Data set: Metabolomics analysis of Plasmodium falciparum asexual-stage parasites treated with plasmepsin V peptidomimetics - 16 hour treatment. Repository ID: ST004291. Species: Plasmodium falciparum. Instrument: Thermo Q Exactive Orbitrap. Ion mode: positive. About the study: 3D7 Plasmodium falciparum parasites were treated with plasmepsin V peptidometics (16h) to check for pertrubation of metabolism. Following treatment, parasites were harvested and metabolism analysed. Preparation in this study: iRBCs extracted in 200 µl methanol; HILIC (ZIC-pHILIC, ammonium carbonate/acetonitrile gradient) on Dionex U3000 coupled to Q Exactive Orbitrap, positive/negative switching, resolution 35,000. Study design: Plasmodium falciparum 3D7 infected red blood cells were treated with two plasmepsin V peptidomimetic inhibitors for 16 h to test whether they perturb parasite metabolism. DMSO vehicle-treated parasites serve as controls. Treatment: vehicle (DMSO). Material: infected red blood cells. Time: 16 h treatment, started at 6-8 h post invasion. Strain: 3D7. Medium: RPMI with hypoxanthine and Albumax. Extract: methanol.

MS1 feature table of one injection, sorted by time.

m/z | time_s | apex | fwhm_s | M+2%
816.700 | 645 | 6.6e4 | 17 | -
340.188 | 645 | 6.5e4 | 4 | -
118.122 | 645 | 6.2e4 | 11 | -
908.347 | 645 | 5.4e4 | 5 | -
276.155 | 645 | 4.8e4 | 11 | -
132.122 | 645 | 4.6e4 | 8 | -
227.137 | 645 | 3.8e4 | 5 | -
252.928 | 646 | 1.4e5 | 91 | -
140.068 | 646 | 7.3e4 | 11 | -
130.966 | 646 | 5.8e4 | 21 | -
599.400 | 646 | 5.6e4 | 10 | -
595.976 | 646 | 5.1e4 | 12 | -
133.100 | 646 | 5.0e4 | 11 | -
199.217 | 646 | 4.3e4 | 9 | -
216.058 | 647 | 1.4e5 | 12 | -
212.058 | 647 | 1.0e5 | 12 | -
282.030 | 647 | 7.6e4 | 12 | -
656.402 | 647 | 7.4e4 | 13 | -
212.068 | 647 | 5.4e4 | 12 | -
343.189 | 647 | 4.9e4 | 12 | -
260.124 | 647 | 4.7e4 | 12 | -
212.138 | 647 | 4.7e4 | 10 | -
417.420 | 647 | 4.4e4 | 10 | -
163.133 | 647 | 3.4e4 | 6 | -
340.302 | 647 | 7.7e4 | 25 | -
614.411 | 647 | 6.4e4 | 10 | -
186.124 | 647 | 5.5e4 | 18 | -
176.066 | 647 | 5.1e4 | 7 | -
919.339 | 647 | 5.1e4 | 6 | -
187.058 | 647 | 3.9e4 | 11 | -
212.087 | 648 | 1.7e5 | 16 | -
793.366 | 648 | 7.5e4 | 6 | -
950.339 | 648 | 6.9e4 | 7 | -
119.083 | 648 | 6.8e4 | 11 | -
437.416 | 648 | 6.8e4 | 12 | -
362.743 | 648 | 6.0e4 | 4 | -
477.331 | 648 | 5.8e4 | 11 | -
493.958 | 648 | 4.6e4 | 7 | -
747.270 | 649 | 8.7e4 | 8 | -
709.382 | 649 | 7.6e4 | 7 | -
